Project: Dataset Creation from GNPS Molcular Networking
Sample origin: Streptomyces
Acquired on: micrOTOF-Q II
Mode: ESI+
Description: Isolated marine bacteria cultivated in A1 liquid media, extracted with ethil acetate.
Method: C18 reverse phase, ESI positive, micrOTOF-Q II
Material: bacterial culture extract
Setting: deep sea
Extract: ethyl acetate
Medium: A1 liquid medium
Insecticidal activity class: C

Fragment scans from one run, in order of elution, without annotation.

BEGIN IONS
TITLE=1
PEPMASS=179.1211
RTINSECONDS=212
91.0490 24
92.0538 4
103.0511 18
104.0480 30
105.0681 21
117.0570 10
118.0635 92
119.0703 58
120.0719 7
134.0951 100
135.0991 10
END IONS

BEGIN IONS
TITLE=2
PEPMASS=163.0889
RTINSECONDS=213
93.0484 36
103.0494 57
105.0739 50
106.0293 49
109.0380 49
118.0538 49
120.0781 26
123.1436 15
127.0641 38
131.0690 66
133.0646 100
END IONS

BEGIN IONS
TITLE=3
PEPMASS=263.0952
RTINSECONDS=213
91.0476 5
97.9947 6
104.0628 7
105.0392 7
107.0485 42
108.0569 5
109.0443 6
113.0677 7
115.0286 5
118.0172 4
119.0463 5
124.0303 8
125.0633 6
126.0309 5
131.0571 5
132.0667 5
134.0731 6
146.1110 5
147.0742 5
158.0608 4
167.1019 4
263.0965 100
END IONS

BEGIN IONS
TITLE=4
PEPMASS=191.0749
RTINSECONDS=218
91.0509 22
93.0503 9
94.0371 11
95.0472 20
99.0883 11
102.0429 11
103.0516 100
104.0631 27
105.0678 44
107.0486 46
108.0688 9
110.0272 13
115.0518 80
116.0597 15
118.0628 22
121.0287 27
125.0250 16
126.0489 11
131.0446 20
135.0796 12
144.0779 9
149.9578 9
END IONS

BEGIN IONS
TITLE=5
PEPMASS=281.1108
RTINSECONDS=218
92.0453 10
94.0333 48
95.0233 10
97.9989 10
101.0170 11
108.0432 14
109.0515 9
110.1158 6
119.0607 12
121.0427 17
123.0733 71
133.0718 4
149.8843 8
150.0760 100
151.0613 10
158.0586 10
167.0593 9
262.1133 6
264.1060 18
268.9713 10
279.1248 21
END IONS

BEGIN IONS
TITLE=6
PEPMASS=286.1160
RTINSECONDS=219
94.0201 5
103.0534 12
111.0197 5
115.0050 5
115.0611 7
116.0210 9
122.0757 6
128.0588 12
130.0620 100
131.0627 4
138.0936 4
154.0667 4
155.0883 9
156.0680 6
170.0931 5
174.9668 5
269.1030 5
282.0907 5
284.1379 7
284.2953 4
286.1158 69
END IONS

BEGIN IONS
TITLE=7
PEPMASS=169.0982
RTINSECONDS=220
94.0599 10
96.0745 35
97.0765 8
98.0545 100
99.0558 13
100.0710 9
106.0621 22
107.0590 11
111.0373 9
121.0606 9
124.0931 7
125.0583 8
141.0976 17
152.0578 7
END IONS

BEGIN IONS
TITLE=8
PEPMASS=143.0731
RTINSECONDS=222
99.0227 6
112.0203 57
113.0279 100
114.0321 7
126.0344 34
END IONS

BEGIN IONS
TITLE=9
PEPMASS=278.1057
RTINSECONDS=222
95.0462 7
96.0465 14
106.0573 8
107.0478 100
108.0389 22
110.0591 8
113.0546 11
118.0571 17
119.0640 8
119.9559 11
121.0758 8
123.0779 24
136.0573 7
148.0441 9
245.1611 9
250.1389 8
253.1618 8
261.0868 52
262.1083 10
275.1096 7
276.1136 13
278.1092 30
END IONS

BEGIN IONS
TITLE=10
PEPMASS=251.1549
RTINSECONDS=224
96.0518 6
102.0898 25
103.0905 4
107.0526 11
108.0620 4
110.0694 29
112.0736 8
122.0695 100
123.0768 92
124.0844 60
125.0850 6
223.1532 5
251.1518 41
END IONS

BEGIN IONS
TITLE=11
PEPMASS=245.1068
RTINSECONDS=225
98.0578 13
125.0696 100
130.0637 21
181.1012 25
182.1026 9
END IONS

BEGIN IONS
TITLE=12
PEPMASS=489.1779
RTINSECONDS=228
98.0552 7
107.0492 4
108.0431 7
115.0515 4
122.0689 6
124.0771 5
125.0705 100
134.0935 17
153.0914 9
158.0511 4
165.0444 4
181.0974 52
245.0907 15
246.1026 5
247.0777 5
281.1048 13
291.1475 5
310.1431 5
END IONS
